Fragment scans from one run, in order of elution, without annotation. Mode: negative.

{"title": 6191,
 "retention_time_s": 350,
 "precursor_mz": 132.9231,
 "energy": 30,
 "mz": [100.9333, 115.9204, 116.9202, 132.9230],
 "intensity": [22.2, 100.0, 3.1, 43.8]}

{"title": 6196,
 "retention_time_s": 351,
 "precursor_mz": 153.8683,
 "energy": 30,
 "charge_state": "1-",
 "mz": [153.8349, 153.8682, 153.9006],
 "intensity": [0.6, 100.0, 0.7]}

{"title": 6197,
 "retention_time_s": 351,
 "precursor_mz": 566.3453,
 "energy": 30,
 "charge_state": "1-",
 "mz": [75.0085, 85.0294, 99.0085, 113.0242, 116.9281, 117.0196, 162.8386, 164.8360, 175.0246, 180.8900, 182.8863, 224.0687, 281.2478, 282.2513, 283.2616, 391.3209, 506.3228, 507.3283],
 "intensity": [10.2, 20.3, 12.6, 93.0, 9.7, 8.7, 20.8, 8.2, 22.6, 14.0, 14.6, 15.0, 94.2, 100.0, 10.0, 53.1, 9.1, 41.9]}

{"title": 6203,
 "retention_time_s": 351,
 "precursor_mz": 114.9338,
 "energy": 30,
 "mz": [97.9314, 99.9255, 114.9338],
 "intensity": [1.6, 5.5, 100.0]}

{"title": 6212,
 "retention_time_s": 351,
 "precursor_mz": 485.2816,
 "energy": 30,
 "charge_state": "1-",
 "mz": [53.9211, 100.9334, 116.9283, 164.0724, 423.3083, 485.2809],
 "intensity": [4.0, 1.1, 0.7, 1.0, 0.7, 100.0]}

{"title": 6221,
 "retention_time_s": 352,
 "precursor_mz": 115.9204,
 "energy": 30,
 "mz": [99.9256, 115.9204],
 "intensity": [3.2, 100.0]}

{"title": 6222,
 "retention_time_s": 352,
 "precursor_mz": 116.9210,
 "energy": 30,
 "mz": [99.9256],
 "intensity": [100.0]}

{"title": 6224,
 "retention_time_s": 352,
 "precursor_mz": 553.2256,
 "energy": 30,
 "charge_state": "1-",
 "mz": [100.9333, 115.9197, 116.9282, 152.9956, 154.9437, 184.9548, 255.2321, 295.1657, 373.1715, 476.1970, 494.2062, 509.2178, 535.2096, 538.2018, 539.2055, 553.2225],
 "intensity": [24.2, 1.2, 9.6, 3.3, 1.3, 1.0, 1.9, 1.1, 0.9, 1.5, 2.6, 1.1, 4.4, 6.8, 1.1, 100.0]}

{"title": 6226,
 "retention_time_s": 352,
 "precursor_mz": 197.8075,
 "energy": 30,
 "mz": [160.8417, 162.8387, 197.8074],
 "intensity": [24.0, 60.4, 100.0]}

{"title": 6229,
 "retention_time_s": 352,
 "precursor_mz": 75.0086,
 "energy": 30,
 "mz": [75.0086],
 "intensity": [100.0]}

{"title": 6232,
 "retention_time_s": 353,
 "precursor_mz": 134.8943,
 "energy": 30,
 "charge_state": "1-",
 "mz": [117.9180, 134.8943],
 "intensity": [0.7, 100.0]}

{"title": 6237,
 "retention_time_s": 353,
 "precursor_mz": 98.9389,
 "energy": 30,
 "mz": [97.9311, 98.9068, 98.9389, 99.0086, 99.0192],
 "intensity": [1.0, 0.8, 100.0, 1.3, 0.5]}

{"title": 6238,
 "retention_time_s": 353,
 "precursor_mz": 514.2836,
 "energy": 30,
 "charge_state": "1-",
 "mz": [57.1437, 116.9285, 514.2828],
 "intensity": [4.0, 0.8, 100.0]}

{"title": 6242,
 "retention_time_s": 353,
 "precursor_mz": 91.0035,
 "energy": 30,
 "mz": [44.9981],
 "intensity": [100.0]}

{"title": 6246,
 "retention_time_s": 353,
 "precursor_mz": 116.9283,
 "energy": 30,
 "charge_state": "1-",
 "mz": [99.9256, 116.9283],
 "intensity": [1.6, 100.0]}

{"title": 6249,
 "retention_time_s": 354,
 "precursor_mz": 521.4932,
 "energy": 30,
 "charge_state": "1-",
 "mz": [57.9447, 152.9959, 453.2935, 454.2953, 475.3413, 521.4923],
 "intensity": [4.2, 1.4, 7.4, 1.7, 0.6, 100.0]}

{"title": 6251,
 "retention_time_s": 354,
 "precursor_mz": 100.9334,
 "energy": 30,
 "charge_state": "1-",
 "mz": [99.9257, 100.9333],
 "intensity": [1.1, 100.0]}

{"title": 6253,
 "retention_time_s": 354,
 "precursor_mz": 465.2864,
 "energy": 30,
 "mz": [75.0087, 85.0294, 96.9599, 113.0243],
 "intensity": [17.6, 9.7, 100.0, 12.8]}

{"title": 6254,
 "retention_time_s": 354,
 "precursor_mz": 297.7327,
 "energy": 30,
 "mz": [96.9600, 134.8943, 136.8914, 279.2335],
 "intensity": [6.0, 100.0, 33.9, 14.2]}

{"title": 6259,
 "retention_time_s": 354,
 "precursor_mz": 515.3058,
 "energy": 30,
 "mz": [100.9336, 116.9284, 515.2996],
 "intensity": [0.8, 0.5, 100.0]}

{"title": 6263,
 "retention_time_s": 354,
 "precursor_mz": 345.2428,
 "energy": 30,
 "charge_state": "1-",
 "mz": [59.0138, 107.0864, 113.0971, 128.0626, 133.1017, 147.1178, 158.9384, 163.1476, 167.1073, 201.1640, 217.9229, 229.1950, 245.1538, 283.2424, 301.2544, 308.7491, 327.2316, 345.2452],
 "intensity": [32.1, 24.3, 62.4, 18.4, 25.0, 54.4, 21.9, 21.6, 20.3, 100.0, 18.9, 24.7, 38.8, 93.9, 35.3, 20.9, 72.2, 84.8]}

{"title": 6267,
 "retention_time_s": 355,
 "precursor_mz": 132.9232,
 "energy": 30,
 "mz": [100.9334, 115.9204, 116.9201, 132.9231],
 "intensity": [22.8, 100.0, 2.7, 42.7]}

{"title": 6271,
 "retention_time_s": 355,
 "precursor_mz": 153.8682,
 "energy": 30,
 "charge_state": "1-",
 "mz": [153.8350, 153.8682, 153.9011],
 "intensity": [0.6, 100.0, 0.8]}

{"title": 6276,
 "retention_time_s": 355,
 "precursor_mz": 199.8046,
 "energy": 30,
 "mz": [99.9254, 162.8387, 164.8357, 199.8045],
 "intensity": [0.8, 44.7, 40.1, 100.0]}

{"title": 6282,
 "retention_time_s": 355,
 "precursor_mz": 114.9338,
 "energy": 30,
 "mz": [41.9984, 97.9312, 99.9256, 114.9338],
 "intensity": [0.8, 1.8, 6.8, 100.0]}

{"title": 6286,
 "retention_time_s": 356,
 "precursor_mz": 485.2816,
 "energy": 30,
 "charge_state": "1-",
 "mz": [53.9210, 100.9333, 485.2780],
 "intensity": [4.6, 0.6, 100.0]}

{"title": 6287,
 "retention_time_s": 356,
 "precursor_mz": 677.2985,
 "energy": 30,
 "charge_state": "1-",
 "mz": [100.9335, 116.9282, 126.9492, 142.9444, 154.9438, 170.9390, 184.9543, 194.9390, 197.9252, 198.9335, 212.9497, 256.9388, 511.2903, 615.2979, 630.5156, 633.3057, 659.2880, 677.2968],
 "intensity": [5.6, 94.8, 5.4, 3.1, 7.8, 7.2, 16.5, 4.4, 6.7, 10.7, 3.6, 21.4, 5.6, 15.6, 4.8, 10.7, 19.2, 100.0]}

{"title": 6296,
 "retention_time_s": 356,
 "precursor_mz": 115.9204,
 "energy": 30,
 "mz": [99.9256, 115.9204],
 "intensity": [3.1, 100.0]}

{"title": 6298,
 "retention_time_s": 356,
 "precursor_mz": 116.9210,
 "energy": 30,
 "mz": [73.0294, 99.9255],
 "intensity": [33.0, 100.0]}

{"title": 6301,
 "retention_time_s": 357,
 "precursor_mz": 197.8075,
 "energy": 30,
 "mz": [160.8416, 162.8387, 197.8074],
 "intensity": [23.1, 63.0, 100.0]}

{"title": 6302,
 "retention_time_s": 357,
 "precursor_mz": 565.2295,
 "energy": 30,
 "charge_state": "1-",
 "mz": [85.0292, 99.0083, 100.9334, 113.0243, 116.9283, 160.8420, 162.8379, 164.8948, 175.0250, 180.8900, 181.8904, 196.8845, 279.2315, 281.2505, 389.3067, 485.2733, 565.2271],
 "intensity": [2.1, 1.2, 8.8, 5.4, 31.8, 2.4, 3.5, 3.6, 1.6, 100.0, 2.5, 1.7, 1.2, 1.3, 3.8, 6.9, 7.8]}

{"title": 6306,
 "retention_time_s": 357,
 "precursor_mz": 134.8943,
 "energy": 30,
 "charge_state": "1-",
 "mz": [117.9175, 134.8942],
 "intensity": [0.5, 100.0]}

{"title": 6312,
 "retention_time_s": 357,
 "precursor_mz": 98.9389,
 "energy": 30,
 "mz": [55.0190, 98.9389],
 "intensity": [0.7, 100.0]}

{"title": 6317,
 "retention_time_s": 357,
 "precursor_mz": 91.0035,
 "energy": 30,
 "mz": [44.9981],
 "intensity": [100.0]}

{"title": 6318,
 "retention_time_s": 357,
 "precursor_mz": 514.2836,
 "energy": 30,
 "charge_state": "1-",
 "mz": [100.9337, 116.9278, 514.2828],
 "intensity": [0.9, 0.6, 100.0]}

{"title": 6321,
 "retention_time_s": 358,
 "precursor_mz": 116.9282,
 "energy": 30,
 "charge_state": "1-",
 "mz": [99.9255, 116.9283],
 "intensity": [1.5, 100.0]}

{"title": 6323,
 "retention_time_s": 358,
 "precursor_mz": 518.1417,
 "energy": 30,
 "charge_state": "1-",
 "mz": [125.8730, 155.8836, 168.8914, 177.0098, 281.2484, 407.1413, 409.1357, 410.1390, 482.1649],
 "intensity": [19.8, 8.3, 1.8, 1.2, 1.3, 1.8, 100.0, 2.6, 9.0]}

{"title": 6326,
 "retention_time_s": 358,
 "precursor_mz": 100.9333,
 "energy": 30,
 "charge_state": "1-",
 "mz": [99.9255, 100.9333],
 "intensity": [1.0, 100.0]}

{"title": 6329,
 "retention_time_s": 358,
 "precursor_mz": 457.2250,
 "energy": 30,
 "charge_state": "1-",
 "mz": [100.9334, 101.9337, 115.9205, 116.9283, 154.9443, 162.8384, 172.9544, 283.2645, 367.1952, 383.1895, 409.2037, 422.1085, 457.2260],
 "intensity": [100.0, 2.0, 1.2, 3.5, 3.6, 1.4, 9.1, 1.7, 1.0, 1.5, 1.8, 1.1, 1.9]}

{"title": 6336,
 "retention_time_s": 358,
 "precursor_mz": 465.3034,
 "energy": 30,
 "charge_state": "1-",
 "mz": [96.9599, 465.3027],
 "intensity": [7.3, 100.0]}

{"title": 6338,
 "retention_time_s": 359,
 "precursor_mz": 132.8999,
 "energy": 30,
 "mz": [100.9334, 115.9204, 116.9203, 132.9000],
 "intensity": [23.1, 100.0, 3.0, 38.5]}

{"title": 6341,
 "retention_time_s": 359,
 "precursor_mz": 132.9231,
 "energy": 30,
 "mz": [100.9334, 115.9204, 116.9203, 132.9230],
 "intensity": [21.7, 100.0, 2.5, 43.4]}

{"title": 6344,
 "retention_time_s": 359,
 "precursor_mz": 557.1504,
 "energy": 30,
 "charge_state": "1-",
 "mz": [80.9650, 99.9261, 116.9280, 184.8644, 200.8584, 201.8587, 216.8534, 539.4464],
 "intensity": [2.5, 1.6, 3.0, 2.3, 100.0, 3.1, 1.8, 1.0]}

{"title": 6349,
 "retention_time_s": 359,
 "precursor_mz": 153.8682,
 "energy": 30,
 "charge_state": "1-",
 "mz": [105.1129, 153.8683],
 "intensity": [0.8, 100.0]}

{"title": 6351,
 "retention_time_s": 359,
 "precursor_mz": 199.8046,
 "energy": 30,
 "mz": [99.9259, 162.8388, 164.8358, 199.8045],
 "intensity": [0.7, 46.5, 41.5, 100.0]}

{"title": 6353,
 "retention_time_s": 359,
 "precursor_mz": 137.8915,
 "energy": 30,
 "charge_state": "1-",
 "mz": [93.0346, 137.8914],
 "intensity": [0.6, 100.0]}

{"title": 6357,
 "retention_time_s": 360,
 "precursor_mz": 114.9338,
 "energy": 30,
 "mz": [97.9311, 99.9255, 114.9338],
 "intensity": [1.8, 8.6, 100.0]}

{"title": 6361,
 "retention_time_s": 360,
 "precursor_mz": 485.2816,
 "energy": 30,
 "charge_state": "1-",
 "mz": [53.9175, 53.9211, 100.9334, 116.9285, 127.8700, 411.1336, 412.1360, 413.1296, 485.2804],
 "intensity": [0.6, 4.2, 0.9, 1.0, 1.4, 0.8, 4.5, 1.5, 100.0]}

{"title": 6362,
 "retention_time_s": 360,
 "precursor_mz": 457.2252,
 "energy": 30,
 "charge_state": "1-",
 "mz": [100.9334, 101.9335, 102.9317, 115.9206, 116.9285, 117.9289, 142.9439, 154.9437, 155.9443, 160.8417, 162.8387, 172.9546, 173.9554, 284.2667, 384.1917, 410.2064, 422.1029, 422.2497],
 "intensity": [100.0, 46.4, 2.2, 1.2, 4.0, 1.4, 1.2, 2.9, 1.4, 1.9, 9.9, 8.4, 5.7, 1.4, 2.1, 2.1, 1.9, 2.2]}

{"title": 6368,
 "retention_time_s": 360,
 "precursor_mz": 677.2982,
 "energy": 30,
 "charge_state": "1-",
 "mz": [100.9334, 116.9283, 126.9493, 154.9436, 170.9388, 184.9544, 197.9259, 198.9336, 212.9485, 241.2156, 256.9390, 511.2869, 579.2748, 597.2827, 615.3002, 631.2929, 659.2883, 677.2960],
 "intensity": [4.6, 73.1, 3.8, 4.6, 3.3, 15.3, 4.2, 8.3, 3.7, 3.4, 18.0, 5.2, 4.7, 4.7, 10.1, 4.4, 16.3, 100.0]}

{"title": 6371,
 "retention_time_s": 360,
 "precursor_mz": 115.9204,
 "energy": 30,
 "mz": [99.9256, 115.9203],
 "intensity": [2.6, 100.0]}

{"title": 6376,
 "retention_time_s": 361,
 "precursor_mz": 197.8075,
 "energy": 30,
 "mz": [160.8418, 162.8387, 197.8075],
 "intensity": [22.3, 60.4, 100.0]}

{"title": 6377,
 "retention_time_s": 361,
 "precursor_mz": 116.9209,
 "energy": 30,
 "mz": [99.9256],
 "intensity": [100.0]}

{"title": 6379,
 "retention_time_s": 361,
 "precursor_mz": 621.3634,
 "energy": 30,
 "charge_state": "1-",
 "mz": [69.0415, 75.0086, 85.0292, 95.0136, 99.0087, 103.0034, 113.0242, 116.9285, 117.0191, 157.0135, 175.0247, 227.7947, 445.3311, 446.3305, 559.3586, 585.4009, 603.4203, 621.3572],
 "intensity": [3.2, 8.0, 11.3, 3.3, 6.0, 5.0, 47.4, 5.0, 3.5, 3.1, 21.7, 5.6, 100.0, 7.0, 11.5, 3.8, 7.9, 56.4]}

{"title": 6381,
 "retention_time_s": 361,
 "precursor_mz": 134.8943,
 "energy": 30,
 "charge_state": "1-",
 "mz": [134.8663, 134.8942, 134.9216],
 "intensity": [1.5, 100.0, 0.8]}

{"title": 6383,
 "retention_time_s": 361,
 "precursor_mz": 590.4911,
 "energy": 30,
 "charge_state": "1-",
 "mz": [69.9702, 100.9335, 116.9286, 146.9379, 211.1334, 279.2307, 311.2208, 342.2995, 415.3210, 465.3031, 522.4949, 572.2084, 573.4532],
 "intensity": [14.5, 100.0, 42.0, 25.6, 55.7, 20.6, 30.2, 52.5, 42.9, 30.5, 63.9, 23.7, 25.2]}

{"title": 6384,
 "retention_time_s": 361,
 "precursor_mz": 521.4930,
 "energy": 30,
 "mz": [57.9447, 125.8730, 127.8699, 129.8676, 152.9955, 155.8826, 157.8802, 170.8886, 409.1366, 410.1382, 411.1327, 411.2039, 412.1359, 413.1305, 484.1620, 485.1662, 486.1647, 521.4922],
 "intensity": [4.3, 3.4, 11.2, 2.8, 1.8, 1.2, 4.1, 1.0, 1.8, 10.6, 30.3, 1.1, 21.3, 16.5, 2.3, 2.5, 1.0, 100.0]}

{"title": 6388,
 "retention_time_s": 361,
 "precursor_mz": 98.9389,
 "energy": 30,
 "mz": [97.9310, 98.9068, 98.9389, 99.0086],
 "intensity": [1.1, 0.6, 100.0, 0.5]}

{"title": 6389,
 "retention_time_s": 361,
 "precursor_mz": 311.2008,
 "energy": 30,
 "mz": [149.0968, 311.2004],
 "intensity": [17.7, 100.0]}

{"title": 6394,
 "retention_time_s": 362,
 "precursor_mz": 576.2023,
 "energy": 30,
 "mz": [78.9589, 100.9335, 116.9285, 164.9050, 171.0061, 172.9542, 205.9315, 206.9157, 236.9251, 402.2404, 466.1441, 467.1497, 468.1597, 485.1628, 528.1793, 540.1805, 558.1881, 576.2019],
 "intensity": [48.9, 34.1, 28.4, 19.6, 25.9, 26.0, 16.7, 16.5, 43.7, 59.3, 23.7, 38.0, 61.9, 100.0, 20.5, 45.4, 28.0, 86.6]}

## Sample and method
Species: Mus musculus
Acquired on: Thermo Orbitrap Exploris 120
Treatment: sodium fluoride (gavage)
Dose: 24 mg/kg
Time: 8 weeks
Material: ileal contents
Strain: C57BL/6J
Extract: 80% methanol-water
Data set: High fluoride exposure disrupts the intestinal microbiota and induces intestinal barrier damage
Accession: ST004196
